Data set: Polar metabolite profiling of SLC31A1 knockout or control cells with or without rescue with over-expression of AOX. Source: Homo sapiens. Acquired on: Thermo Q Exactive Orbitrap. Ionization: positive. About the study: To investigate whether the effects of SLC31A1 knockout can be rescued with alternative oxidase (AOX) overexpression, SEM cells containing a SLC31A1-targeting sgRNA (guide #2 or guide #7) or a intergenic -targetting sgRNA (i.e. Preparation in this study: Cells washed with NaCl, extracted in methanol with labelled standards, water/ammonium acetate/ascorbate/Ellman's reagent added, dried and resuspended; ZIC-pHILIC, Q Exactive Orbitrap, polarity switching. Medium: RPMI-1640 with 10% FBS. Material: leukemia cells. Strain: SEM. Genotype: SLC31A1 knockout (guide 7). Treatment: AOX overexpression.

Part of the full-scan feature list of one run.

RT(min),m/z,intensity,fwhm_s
0.80,182.190,1.0e5,62
1.02,85.076,3.9e4,21
1.41,146.980,6.9e4,84
1.46,766.557,3.1e5,6
1.46,884.537,1.4e5,6
1.46,385.273,1.0e5,8
1.49,909.541,1.8e5,8
1.49,339.288,1.4e5,8
1.49,862.550,6.2e4,6
1.49,194.085,4.0e4,6
1.51,814.556,3.9e5,9
1.51,625.515,2.9e5,9
1.51,721.502,2.7e5,7
1.51,577.517,2.5e5,11
1.51,876.553,2.4e5,9
1.51,943.412,2.3e5,9
1.51,885.542,2.2e5,9
1.51,629.545,2.1e5,9
1.51,605.549,2.1e5,8
1.51,869.366,2.0e5,6
1.51,930.603,2.0e5,8
1.51,603.533,1.9e5,12
1.51,90.065,1.8e5,19
1.51,100.509,1.7e5,6
1.51,577.307,1.7e5,8
1.51,932.618,1.5e5,9
1.51,887.399,1.4e5,6
1.51,87.839,1.2e5,6
1.51,336.325,1.2e5,18
1.51,928.588,1.1e5,9
1.51,864.566,1.0e5,8
1.51,959.391,1.0e5,6
1.51,280.263,8.3e4,6
1.51,863.557,8.3e4,6
1.51,810.521,7.7e4,8
1.51,599.503,7.6e4,6
1.51,900.554,6.0e4,6
1.53,778.566,3.9e5,50
1.53,882.597,3.3e5,9
1.53,684.197,3.0e5,9
1.53,676.296,2.5e5,7
1.53,691.308,2.4e5,10
1.53,722.506,2.4e5,10
1.53,695.352,2.3e5,7
1.53,81.504,2.2e5,12
1.53,279.159,2.2e5,27
1.53,520.509,2.0e5,7
1.53,536.504,2.0e5,10
1.53,878.565,1.8e5,7
1.53,85.393,1.7e5,6
1.53,774.535,1.6e5,6
1.53,610.179,1.6e5,6
1.53,449.337,1.5e5,6
1.53,637.301,1.4e5,7
1.53,732.336,1.4e5,7
1.53,672.269,1.4e5,7
1.53,628.190,1.3e5,9
1.53,658.288,1.2e5,7
1.53,85.170,1.2e5,7
1.53,80.502,1.1e5,12
1.53,692.290,9.2e4,6
1.53,866.579,7.6e4,8
1.56,742.533,3.9e5,13
1.56,190.050,3.9e5,10
1.56,90.177,3.4e5,6
1.56,84.396,2.3e5,6
1.56,466.174,2.1e5,9
1.56,820.578,1.8e5,13
1.56,841.640,1.8e5,50
1.56,433.330,1.7e5,30
1.56,92.508,1.5e5,9
1.56,758.214,1.4e5,12
1.56,690.502,1.4e5,13
1.56,846.591,1.1e5,7
1.56,88.288,9.3e4,7
1.56,92.620,8.8e4,9
1.56,85.505,8.7e4,9
1.56,369.350,7.6e4,9
1.58,822.595,3.5e5,12
1.58,716.517,3.4e5,16
1.58,87.175,3.4e5,15
1.58,780.582,3.4e5,53
1.58,87.397,3.2e5,7
1.58,89.953,3.1e5,12
1.58,824.611,2.8e5,19
1.58,864.638,2.8e5,29
1.58,764.514,2.4e5,12
1.58,81.393,2.2e5,24
1.58,87.734,2.2e5,6
1.58,728.518,2.1e5,9
1.58,457.303,2.0e5,13
1.58,85.394,2.0e5,10
1.58,92.732,2.0e5,13
1.58,884.608,1.9e5,10
1.58,702.536,1.8e5,7
1.58,89.618,1.8e5,7
1.58,92.956,1.7e5,15
1.58,818.564,1.7e5,7
1.58,738.503,1.6e5,6
1.58,84.283,1.6e5,19
1.58,88.288,1.5e5,12
1.58,89.840,1.5e5,12
1.58,470.067,1.5e5,27
1.58,728.553,1.5e5,50
1.58,886.623,1.4e5,15
1.58,502.040,1.4e5,9
1.58,714.538,1.4e5,19
1.58,749.577,1.3e5,31
1.58,764.550,1.3e5,15
1.58,825.651,1.3e5,53
1.58,82.727,1.2e5,15
1.58,86.950,1.1e5,19
1.58,83.617,1.1e5,35
1.58,92.844,1.0e5,12
1.58,778.530,9.6e4,12
1.58,81.617,9.5e4,21
1.58,554.173,9.3e4,9
1.58,89.729,8.4e4,10
1.61,275.112,3.8e5,9
1.61,742.570,2.7e5,19
1.61,84.731,2.0e5,7
1.61,738.539,1.9e5,18
1.61,184.069,1.9e5,31
1.61,78.503,1.7e5,16
1.61,78.173,1.6e5,19
1.61,352.320,1.6e5,16
1.61,740.554,1.6e5,12
1.61,401.206,1.6e5,10
1.61,322.294,1.5e5,12
1.61,125.000,1.5e5,27
1.61,392.253,1.5e5,10
1.61,415.210,1.3e5,30
1.61,93.068,9.5e4,10
1.61,816.585,9.5e4,10
1.61,306.125,9.0e4,6
1.61,800.572,8.7e4,10
1.61,90.401,8.6e4,10
1.61,354.336,6.1e4,12
1.63,720.547,3.8e5,25
1.63,84.507,3.6e5,6
1.63,678.499,3.4e5,16
1.63,329.004,3.0e5,9
1.63,308.279,2.4e5,12
1.63,421.316,2.2e5,10
1.63,368.262,1.9e5,7
1.63,87.509,1.6e5,25
1.63,85.398,1.4e5,10
1.63,81.170,1.3e5,12
1.63,237.112,1.3e5,7
1.63,888.640,1.2e5,13
1.63,331.001,9.9e4,6
1.63,798.556,8.6e4,9
1.63,779.534,7.9e4,13
1.63,78.615,7.8e4,10
1.63,665.457,7.7e4,13
1.66,678.465,3.3e5,12
1.66,291.253,2.5e5,9
1.66,327.007,2.4e5,18
1.66,277.200,2.1e5,9
1.66,460.203,1.8e5,10
1.66,387.192,1.7e5,12
1.66,79.840,1.4e5,16
1.66,77.038,1.4e5,9
1.66,354.247,1.4e5,10
1.66,81.618,1.3e5,30
1.66,209.117,1.3e5,10
1.66,255.123,1.2e5,13
1.66,159.065,1.1e5,13
1.66,692.516,1.1e5,15
1.66,294.263,1.0e5,12
1.66,554.285,1.0e5,13
1.66,85.842,9.2e4,13
1.66,82.731,8.7e4,9
1.66,269.211,8.0e4,10
1.66,399.324,7.3e4,10
1.66,86.066,6.8e4,12
1.66,87.846,6.7e4,53
1.68,650.436,3.3e5,15
1.68,87.734,2.6e5,7
1.68,293.195,2.6e5,12
1.68,294.227,2.1e5,9
1.68,676.447,2.1e5,13
1.68,84.731,2.0e5,9
1.68,384.294,1.6e5,18
1.68,310.222,1.5e5,12
1.68,636.419,1.5e5,16
1.68,82.951,1.4e5,21
1.68,826.625,1.2e5,21
1.68,556.301,1.1e5,10
1.68,508.302,1.1e5,9
1.68,316.211,1.1e5,7
1.68,278.094,1.0e5,31
1.68,664.525,9.7e4,18
1.68,892.670,7.3e4,9
1.71,689.552,3.5e5,15
1.71,239.128,3.1e5,15
1.71,358.367,2.7e5,15
1.71,572.332,2.1e5,10
1.71,78.285,2.0e5,9
1.71,209.154,1.9e5,10
1.71,550.352,1.9e5,10
1.71,279.180,1.9e5,7
1.71,729.586,1.7e5,13
1.71,101.060,1.6e5,43
1.71,192.138,1.6e5,33
1.71,82.955,1.4e5,27
1.71,179.126,1.1e5,97
1.71,890.655,8.7e4,30
1.71,211.169,8.7e4,64
1.71,281.139,7.7e4,13
1.71,272.185,5.7e4,7
1.73,466.328,1.1e5,7
1.73,310.110,8.8e4,55
1.73,235.154,8.5e4,10
1.73,181.122,7.1e4,7
1.76,731.601,2.7e5,31
1.76,482.323,2.3e5,12
1.76,608.390,1.9e5,16
1.76,717.586,1.6e5,13
1.76,508.375,1.4e5,12
1.76,622.403,1.2e5,15
1.76,330.336,1.2e5,24
1.76,195.138,1.1e5,21
1.76,272.222,1.0e5,6
1.76,370.278,9.6e4,6
1.76,153.091,8.4e4,54
1.76,161.165,8.2e4,39
1.78,522.355,3.9e5,12
1.78,393.158,2.3e5,45
1.78,207.159,1.5e5,9
1.78,326.253,1.5e5,13
1.78,123.080,1.2e5,61
1.78,789.538,9.6e4,15
1.78,312.237,8.9e4,22
1.78,139.075,6.8e4,6
1.80,510.391,2.2e5,10
1.80,295.211,2.0e5,9
1.80,352.131,1.9e5,45
1.80,312.114,7.9e4,55
1.80,813.542,7.5e4,7
1.83,270.103,7.9e4,16
1.83,420.318,6.4e4,13
1.85,732.578,2.3e5,15
1.85,482.360,1.4e5,12
1.85,87.175,1.2e5,15
1.85,84.731,1.1e5,31
1.85,564.357,9.9e4,9
1.85,78.503,8.2e4,13
1.85,892.671,6.5e4,13
1.85,480.344,6.5e4,9
1.85,629.544,6.3e4,10
1.88,520.332,1.3e5,12
1.88,502.041,9.1e4,22
1.88,918.367,7.8e4,9
1.88,722.506,7.5e4,16
1.88,150.027,5.4e4,13
1.90,432.279,2.4e5,10
1.90,824.646,2.2e5,56
1.90,476.305,2.1e5,9
1.90,811.662,2.1e5,46
1.90,802.623,1.3e5,59
1.90,306.125,1.2e5,27
1.90,758.592,1.2e5,31
1.90,774.534,7.6e4,40
1.90,438.971,6.3e4,10
1.90,269.211,5.8e4,19
1.90,336.325,5.2e4,10
1.93,721.501,7.9e4,12
1.93,841.567,7.9e4,34
1.93,300.289,7.6e4,24
1.93,392.253,6.6e4,10
1.93,305.268,5.9e4,16
1.95,378.986,1.6e5,27
1.95,501.114,1.5e5,21
1.95,487.099,1.1e5,46
1.95,776.636,1.1e5,50
1.95,605.549,9.1e4,37
1.95,378.264,6.7e4,10
1.98,791.618,3.2e5,56
1.98,755.567,1.6e5,47
1.98,277.237,5.7e4,15
2.00,730.569,2.0e5,58
2.00,337.102,1.3e5,44
2.00,648.625,1.1e5,40
2.00,82.955,9.9e4,28
2.00,800.644,9.8e4,51
2.00,812.669,9.4e4,45
2.00,973.730,7.5e4,19
2.00,788.684,6.9e4,37
2.00,722.591,6.9e4,15
2.03,266.075,2.9e5,21
2.03,473.082,1.8e5,19
2.03,84.064,7.4e4,103
2.03,272.222,6.8e4,15
2.03,211.133,6.6e4,16
2.03,181.122,5.5e4,12
2.05,163.133,1.8e5,30
2.05,356.013,1.6e5,22
2.05,227.212,8.0e4,97
2.05,114.037,7.4e4,21
2.05,258.170,7.3e4,6
2.05,265.163,5.3e4,7
2.08,200.165,9.1e4,78
2.08,517.330,7.4e4,15
2.08,297.134,5.8e4,10
2.10,265.082,1.2e5,22
2.10,91.054,8.2e4,52
2.13,309.126,3.1e5,16
2.13,198.185,2.0e5,31
2.13,380.164,1.3e5,36
2.13,815.687,1.3e5,57
2.13,177.074,1.2e5,34
2.13,274.274,1.2e5,60
2.13,302.243,1.2e5,15
2.13,216.196,1.0e5,45
2.13,241.170,8.7e4,31
2.13,155.107,8.1e4,54
2.13,217.107,8.1e4,84
2.13,373.060,6.7e4,12
2.13,252.060,6.7e4,13
2.13,468.973,6.4e4,19
2.13,186.149,5.5e4,16
2.15,357.087,2.6e5,15
2.15,250.063,1.7e5,21
2.15,214.180,1.5e5,69
2.15,180.175,1.4e5,18
2.15,380.036,9.5e4,19
2.15,432.309,8.9e4,15
2.15,242.175,7.4e4,36
2.15,892.671,7.3e4,22
2.15,270.103,7.1e4,70
2.15,158.118,7.0e4,13
2.15,220.133,5.3e4,12
2.15,864.569,5.0e4,19
2.18,237.169,2.3e5,33
2.18,236.047,1.6e5,16
2.18,516.008,1.3e5,13
2.18,343.294,1.1e5,16
2.18,517.121,1.0e5,25
2.18,183.102,1.0e5,28
2.18,785.644,8.8e4,51
2.18,139.075,6.4e4,34
2.18,227.164,6.2e4,13
2.18,837.538,5.2e4,12
2.20,451.061,1.3e5,13
2.20,450.320,1.1e5,25
2.20,731.573,1.0e5,55
2.20,223.154,7.9e4,37
2.20,240.143,7.5e4,79
2.20,181.159,7.5e4,28
2.20,117.091,5.3e4,7
2.23,193.143,2.5e5,18
2.23,208.170,1.0e5,43
2.23,198.113,8.2e4,50
2.23,972.726,8.1e4,30
2.23,193.134,6.3e4,25
2.23,247.088,5.8e4,55
2.23,789.538,5.3e4,12
2.23,194.085,5.0e4,88
2.23,866.582,4.8e4,21
2.25,388.253,2.5e5,28
2.25,427.094,1.9e5,12
2.25,230.175,1.7e5,19
2.25,180.102,1.7e5,31
2.25,702.534,1.6e5,37
2.25,866.653,1.1e5,56
2.25,302.195,9.6e4,9
2.25,400.242,7.2e4,22
2.25,163.148,6.9e4,51
2.25,128.143,6.7e4,100
2.25,871.690,6.7e4,32
2.27,300.201,3.8e5,16
2.27,344.226,3.7e5,16
2.27,816.639,3.7e5,61
2.27,283.175,2.8e5,15
2.27,842.653,2.4e5,48
2.27,224.029,1.8e5,13
2.27,446.991,1.6e5,16
2.27,166.050,1.5e5,16
2.27,732.579,1.4e5,16
2.27,787.659,9.1e4,46
2.27,868.670,8.5e4,45
2.27,136.076,8.1e4,38
2.27,156.081,7.4e4,32
2.27,484.035,6.4e4,6
2.27,210.170,6.3e4,15
2.27,327.201,6.1e4,16
2.27,209.138,5.9e4,33
2.27,219.057,5.5e4,13
2.27,219.113,5.1e4,12
2.27,78.503,4.6e4,10
2.30,528.180,2.3e5,15
2.30,198.149,2.0e5,41
2.30,196.097,1.6e5,38
2.30,749.613,1.3e5,52
2.30,156.138,1.2e5,42
2.30,313.967,9.7e4,10
2.30,216.159,9.5e4,15
2.30,870.988,9.3e4,19
2.30,462.966,9.0e4,7
